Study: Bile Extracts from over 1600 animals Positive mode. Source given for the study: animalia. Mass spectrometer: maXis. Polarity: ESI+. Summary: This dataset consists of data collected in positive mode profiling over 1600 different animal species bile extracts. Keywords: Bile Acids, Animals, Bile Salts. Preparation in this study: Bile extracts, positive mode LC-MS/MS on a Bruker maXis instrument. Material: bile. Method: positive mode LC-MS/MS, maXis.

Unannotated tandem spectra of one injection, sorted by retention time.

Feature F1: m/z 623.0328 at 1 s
strong (>30%): 477.990 540.006 558.017 623.032
medium (5-30%): 269.939 289.937 331.952 351.960 353.962 393.970 395.967 413.973 415.972 455.988 475.995 478.983 541.007
weak (<5%): 457.983

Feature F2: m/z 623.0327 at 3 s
strong (>30%): 477.991 540.006 623.032
medium (5-30%): 289.945 290.927 331.951 351.956 393.968 413.977 415.973 455.986 457.986 475.993 478.987 541.010 558.018
weak (<5%): 269.934 287.945

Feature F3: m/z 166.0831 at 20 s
strong (>30%): 103.048 120.077
medium (5-30%): 95.034 95.053 102.043 104.052 121.080 123.023
weak (<5%): 96.008 112.075 118.048 119.071

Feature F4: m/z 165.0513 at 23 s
strong (>30%): 103.048 120.076
medium (5-30%): 95.048 102.971 104.048 107.049 119.045 121.079 123.041
weak (<5%): 108.040 113.016

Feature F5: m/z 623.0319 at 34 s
strong (>30%): 477.988 540.008 558.017 623.032
medium (5-30%): 289.942 331.953 351.961 353.950 373.964 393.970 413.977 415.972 455.986 457.981 475.992 541.012
weak (<5%): 287.949 291.933

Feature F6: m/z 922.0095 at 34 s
strong (>30%): 922.016
medium (5-30%): 789.980
weak (<5%): 206.057 626.129 678.001 789.905

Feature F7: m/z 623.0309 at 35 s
strong (>30%): 477.989 540.006 558.016 623.032
medium (5-30%): 269.937 287.949 289.943 291.934 331.952 351.963 393.970 413.979 415.972 455.986 457.982 475.994 541.007 559.022

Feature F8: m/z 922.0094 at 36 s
strong (>30%): 922.016
weak (<5%): 204.085 301.120 366.993 790.025

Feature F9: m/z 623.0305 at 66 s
strong (>30%): 477.991 540.006 558.018 623.032
medium (5-30%): 287.944 289.938 331.953 351.960 373.966 393.969 413.975 415.972 455.987 457.984 475.994 478.992 541.008
weak (<5%): 333.946

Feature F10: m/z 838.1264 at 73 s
strong (>30%): 217.096 622.030
medium (5-30%): 144.078 214.084 218.091 299.031 356.058 621.960 623.049

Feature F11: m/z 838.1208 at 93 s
strong (>30%): 144.078 217.094 622.030
medium (5-30%): 145.081 217.070 218.099 623.039 624.023
weak (<5%): 144.044 209.072 539.998 542.005 643.993

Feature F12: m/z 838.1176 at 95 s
strong (>30%): 144.079 217.094 622.034
medium (5-30%): 218.100 621.941 623.028
weak (<5%): 173.105 299.073 300.080 355.066 457.059

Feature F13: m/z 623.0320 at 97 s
strong (>30%): 477.989 540.005 558.018 623.031
medium (5-30%): 287.948 289.940 331.953 351.958 353.954 373.964 393.970 413.979 415.970 455.989 457.984 475.993 541.015
weak (<5%): 478.994

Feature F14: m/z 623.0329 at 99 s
strong (>30%): 477.990 540.007 558.017 623.032
medium (5-30%): 287.948 289.940 290.922 331.955 351.958 353.951 373.964 393.971 413.974 415.974 455.986 457.983 475.995 541.007

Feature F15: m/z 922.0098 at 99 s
strong (>30%): 922.016
weak (<5%): 644.020 678.001 789.991

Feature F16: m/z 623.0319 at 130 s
strong (>30%): 477.990 540.007 623.033
medium (5-30%): 289.944 331.952 351.956 393.968 413.977 415.975 455.989 457.987 475.995 478.986 541.009 558.015
weak (<5%): 287.941 291.935 333.948

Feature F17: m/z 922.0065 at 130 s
strong (>30%): 922.018
weak (<5%): 301.146 711.862 789.962 791.011

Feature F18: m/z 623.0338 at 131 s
strong (>30%): 393.969 477.988 540.006 558.018 623.033
medium (5-30%): 269.935 287.948 289.943 331.953 333.950 351.960 373.963 413.978 415.970 455.985 457.976 475.993 541.009

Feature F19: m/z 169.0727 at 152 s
strong (>30%): 169.071
medium (5-30%): 115.045
weak (<5%): 102.965 142.060

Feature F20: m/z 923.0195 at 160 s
strong (>30%): 301.071
medium (5-30%): 302.018 302.079 923.024
weak (<5%): 211.131 219.894 303.055 323.056 644.006

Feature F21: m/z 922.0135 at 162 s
strong (>30%): 301.069 922.012
medium (5-30%): 302.072
weak (<5%): 262.917 303.062 644.024

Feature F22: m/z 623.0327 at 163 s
strong (>30%): 477.991 540.007 558.018 623.031
medium (5-30%): 269.938 289.945 331.952 351.959 393.971 413.977 415.974 455.987 457.987 475.994 541.010
weak (<5%): 125.987 395.967 478.981

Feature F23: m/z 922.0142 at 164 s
strong (>30%): 922.008
medium (5-30%): 301.068 302.067
weak (<5%): 677.968 791.019

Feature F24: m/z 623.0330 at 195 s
strong (>30%): 477.987 540.007 623.032
medium (5-30%): 289.939 290.930 331.953 333.951 351.961 353.954 393.971 395.965 413.972 415.971 455.989 457.978 475.995 541.009 558.015

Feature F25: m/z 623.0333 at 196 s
strong (>30%): 477.990 540.006 558.017 623.031
medium (5-30%): 204.973 269.938 289.940 331.950 351.958 393.970 413.976 415.973 455.988 457.984 475.992 541.007
weak (<5%): 395.969 411.987

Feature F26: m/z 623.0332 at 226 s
strong (>30%): 477.990 540.006 558.015 623.033
medium (5-30%): 269.938 289.941 329.960 331.955 351.957 353.953 393.970 413.975 415.972 455.990 457.986 475.994 541.008 559.018

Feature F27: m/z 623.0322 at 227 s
strong (>30%): 477.990 540.007 558.015 623.032
medium (5-30%): 269.937 287.947 289.943 331.956 333.947 351.963 393.970 413.980 415.968 455.987 457.984 475.992 478.974 541.007

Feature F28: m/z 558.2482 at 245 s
strong (>30%): 558.246
weak (<5%): 208.079 231.015 270.231 289.111 423.200 522.211

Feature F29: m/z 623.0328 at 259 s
strong (>30%): 477.990 540.006 558.018 623.031
medium (5-30%): 289.944 331.953 351.958 353.954 393.969 413.976 415.972 455.986 457.986 475.992 541.009
weak (<5%): 290.929 373.962 478.990

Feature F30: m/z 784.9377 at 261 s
strong (>30%): 462.266 463.267 538.281
medium (5-30%): 148.000 208.062 337.253 338.257 413.260 431.279 464.266 480.279 498.284 502.256 516.300 517.300 520.273 539.284 540.285

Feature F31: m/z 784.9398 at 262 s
strong (>30%): 462.266 538.280
medium (5-30%): 208.062 337.243 413.266 463.270 464.272 480.280 484.252 498.289 502.258 516.301 517.305 520.217 520.274 521.276 539.283 540.280

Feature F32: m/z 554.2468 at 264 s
strong (>30%): 554.242
medium (5-30%): 153.120 284.044 536.243 538.271
weak (<5%): 107.068 147.987 166.028 223.057 535.149 536.200 539.263

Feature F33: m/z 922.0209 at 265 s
strong (>30%): 922.011
medium (5-30%): 542.268 560.254 691.923 791.606
weak (<5%): 520.957 658.156 721.377

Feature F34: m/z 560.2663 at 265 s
strong (>30%): 560.262
weak (<5%): 144.082 147.115 163.102 208.061 242.017 249.135 255.193 337.257 374.242 506.239 518.232 522.160 524.238 525.228 558.228 558.378

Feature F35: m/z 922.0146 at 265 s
strong (>30%): 922.007
medium (5-30%): 542.256 560.260
weak (<5%): 561.268 672.117

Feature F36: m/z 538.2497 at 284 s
strong (>30%): 538.250
medium (5-30%): 502.225 520.240 521.253
weak (<5%): 126.018 147.992 148.013 202.054 223.147 393.821 439.175 503.226 504.238 504.294 520.109 521.140 522.236 536.226

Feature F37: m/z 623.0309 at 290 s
strong (>30%): 477.987 540.005 558.019 623.033
medium (5-30%): 269.939 287.945 289.948 331.952 351.958 393.969 413.973 415.974 455.988 457.982 475.995 478.988 541.005
weak (<5%): 292.921

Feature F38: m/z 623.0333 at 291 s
strong (>30%): 477.986 540.006 558.017 623.031
medium (5-30%): 125.987 269.933 287.950 289.943 331.951 351.958 353.956 393.970 413.976 415.968 455.988 457.991 475.997 541.010

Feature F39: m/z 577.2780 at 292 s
strong (>30%): 577.277
medium (5-30%): 142.933 147.998 250.109 253.191 255.205 457.310 457.343 504.323 506.297 526.297 538.262 544.314
weak (<5%): 128.013 147.953 544.246 562.356 575.280

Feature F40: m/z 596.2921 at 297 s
strong (>30%): 596.293
medium (5-30%): 578.284 594.268
weak (<5%): 166.913 173.083 184.077 218.918 526.288 542.246 579.288 580.273

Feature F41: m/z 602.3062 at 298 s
strong (>30%): 602.306
medium (5-30%): 226.977 480.969 487.117 544.271 599.683 600.225 600.298

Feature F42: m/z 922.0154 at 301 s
strong (>30%): 922.015
medium (5-30%): 457.319 653.255 789.974
weak (<5%): 418.784 602.311 646.167 704.568

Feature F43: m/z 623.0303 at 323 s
strong (>30%): 475.995 477.987 540.005 558.018 623.033
medium (5-30%): 269.935 289.942 290.929 309.949 331.950 351.963 393.970 413.975 415.972 455.985 457.982 478.982 541.014

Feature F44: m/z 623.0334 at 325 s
strong (>30%): 477.988 540.005 558.020 623.033
medium (5-30%): 289.937 290.923 331.955 351.962 393.972 411.983 413.975 415.974 455.983 457.977 475.993 478.983 541.009 559.023

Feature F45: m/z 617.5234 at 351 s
strong (>30%): 320.242 393.949 477.978 539.999
medium (5-30%): 119.014 184.071 199.015 290.005 290.909 331.952 351.956 373.962 415.973 455.993 476.006 558.004 558.059 574.777

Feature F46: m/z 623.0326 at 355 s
strong (>30%): 477.990 540.005 558.017 623.034
medium (5-30%): 287.948 289.933 290.923 331.949 351.961 352.940 373.962 393.969 413.977 415.971 455.986 457.981 475.993 541.015

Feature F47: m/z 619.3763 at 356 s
strong (>30%): 477.992 540.007
medium (5-30%): 199.018 245.931 289.942 331.954 351.955 353.957 393.970 413.977 415.974 443.346 455.990 457.976 475.997 541.010 557.960 558.020

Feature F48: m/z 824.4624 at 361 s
strong (>30%): 292.092 529.210
medium (5-30%): 238.121 260.101 293.097 530.211 531.223
weak (<5%): 184.073 239.127 261.072 261.108 264.266 293.063 294.096 318.244 319.239 529.040 530.048

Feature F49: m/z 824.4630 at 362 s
strong (>30%): 292.092 529.206 530.217
medium (5-30%): 238.123 260.100 261.104 293.095 318.240 529.104 531.202
weak (<5%): 135.003 177.079 184.073 239.118 264.236 264.266 294.095 622.876

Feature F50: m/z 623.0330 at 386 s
strong (>30%): 477.990 540.007 558.014 623.032
medium (5-30%): 289.940 311.946 331.955 351.955 353.955 373.964 393.970 395.973 413.975 415.973 455.984 457.981 475.994 541.008

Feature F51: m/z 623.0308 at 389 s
strong (>30%): 477.990 540.005 558.017 623.034
medium (5-30%): 287.947 289.946 290.928 331.951 333.948 351.958 393.968 413.968 415.972 455.982 457.981 475.992 541.009 557.931

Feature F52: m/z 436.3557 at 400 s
strong (>30%): 436.354
weak (<5%): 134.992 146.057 170.100 174.970 181.043 194.112 219.118 265.035 311.205 371.169

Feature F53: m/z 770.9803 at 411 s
strong (>30%): 186.074 204.084
medium (5-30%): 126.054 138.050 144.061 184.073 205.091 226.950 262.245 264.270 274.089 275.103 282.280 302.249 366.139 546.491 546.534 630.608

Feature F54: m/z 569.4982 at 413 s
strong (>30%): 302.243
medium (5-30%): 290.244 303.247
weak (<5%): 158.960 184.067 242.050 260.125 289.141 290.177 291.241 292.236 301.116 301.137 303.178 304.249

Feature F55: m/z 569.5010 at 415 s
strong (>30%): 302.244
medium (5-30%): 290.242 303.246
weak (<5%): 184.058 226.942 291.257 295.928 303.207 304.249 322.848 370.269 552.301 567.396

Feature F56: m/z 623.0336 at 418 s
strong (>30%): 477.988 540.006 558.015 623.034
medium (5-30%): 125.987 269.939 289.949 331.954 351.958 373.966 393.969 413.970 415.969 455.988 457.987 475.992 478.974 541.021

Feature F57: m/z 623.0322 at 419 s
strong (>30%): 477.992 540.005 623.033
medium (5-30%): 289.939 331.943 351.961 353.958 393.974 395.967 413.976 415.975 455.987 457.980 475.997 478.982 541.005 558.018 559.022

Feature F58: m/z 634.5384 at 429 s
strong (>30%): 304.259 353.263
medium (5-30%): 305.259 354.267
weak (<5%): 353.148 354.202 355.275

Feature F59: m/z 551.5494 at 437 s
strong (>30%): 270.276
medium (5-30%): 109.096 121.099 271.283 282.273
weak (<5%): 97.077 102.084 111.111 128.101 135.117 149.129 153.122 195.169 212.195 247.238 265.252 272.288 283.272

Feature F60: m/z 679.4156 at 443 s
strong (>30%): 679.419
medium (5-30%): 138.054 184.073 186.078 200.938 200.954 226.948 264.261
weak (<5%): 97.025 121.096 204.083 219.169 272.967 282.278 388.080 388.114 395.290 401.230

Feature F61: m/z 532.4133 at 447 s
strong (>30%): 532.414
medium (5-30%): 244.136 256.126
weak (<5%): 120.050 128.063 134.988 198.125 200.912 202.982 240.091 244.108 270.137

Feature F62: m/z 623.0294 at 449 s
strong (>30%): 477.988 540.006 558.013 623.034
medium (5-30%): 245.932 289.939 291.939 329.954 331.945 351.960 393.967 395.972 413.969 415.971 455.987 457.992 475.999 541.009

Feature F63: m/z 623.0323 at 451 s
strong (>30%): 477.986 540.009 558.013 623.035
medium (5-30%): 184.072 287.956 290.927 331.953 351.964 373.966 391.972 393.970 413.966 415.968 455.983 457.983 475.997 541.013

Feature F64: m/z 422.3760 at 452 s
strong (>30%): 422.378
medium (5-30%): 420.363
weak (<5%): 146.976

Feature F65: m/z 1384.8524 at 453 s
strong (>30%): 204.085 366.137
medium (5-30%): 186.072 205.086 222.093 274.094 292.100 548.541
weak (<5%): 138.055 144.063 226.951 367.150 528.192 548.485 549.504 549.538 710.592 711.560

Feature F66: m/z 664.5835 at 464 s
strong (>30%): 381.296
medium (5-30%): 184.070 264.270 304.252 305.250 381.179 381.235 382.301 383.303
weak (<5%): 204.080 252.255 265.263 270.969 282.269 306.268 621.960

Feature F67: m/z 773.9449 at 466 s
strong (>30%): 186.074 204.082 264.268 274.090
medium (5-30%): 126.051 138.054 144.062 184.070 205.090 265.272 274.049 275.102 282.268 292.104 366.142 548.531 549.548 710.576

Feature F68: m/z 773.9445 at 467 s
strong (>30%): 186.074 204.083 264.269 274.092 366.137 548.538
medium (5-30%): 138.049 144.064 168.062 184.068 187.079 205.096 252.265 265.272 282.277 530.533 549.554 710.575

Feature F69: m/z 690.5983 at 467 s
strong (>30%): 264.266 332.289 381.295
medium (5-30%): 138.052 144.059 167.028 168.067 179.032 186.075 204.088 205.094 226.953 265.268 274.087 282.277 292.095 382.309 530.529

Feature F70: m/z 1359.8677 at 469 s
strong (>30%): 204.084 366.137
medium (5-30%): 186.073 367.144 1359.858
weak (<5%): 138.013 138.054 144.059 168.064 187.076 205.086 220.079 226.950 242.903 350.854 368.126 670.642 671.644

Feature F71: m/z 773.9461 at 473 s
strong (>30%): 186.073 204.085 264.266 274.091 366.140 548.535
medium (5-30%): 126.049 138.051 144.062 167.032 168.065 184.073 197.039 205.089 265.270 275.099 292.101 549.532

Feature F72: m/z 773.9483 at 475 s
strong (>30%): 186.074 204.085 264.265 274.092 548.538
medium (5-30%): 126.048 138.048 144.062 167.029 168.063 184.071 205.091 265.271 292.102 366.141 530.519 549.538 710.593

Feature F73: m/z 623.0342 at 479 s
strong (>30%): 477.975 540.007 623.034
medium (5-30%): 245.936 287.953 331.953 351.957 353.951 393.969 413.972 415.970 455.985 475.999 478.982 539.868 540.982 541.019 558.020

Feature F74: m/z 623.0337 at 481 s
strong (>30%): 393.971 455.988 477.989 540.005 558.017 623.028
medium (5-30%): 125.989 289.943 290.923 329.952 331.957 351.964 353.956 413.975 415.955 457.985 475.993 540.996
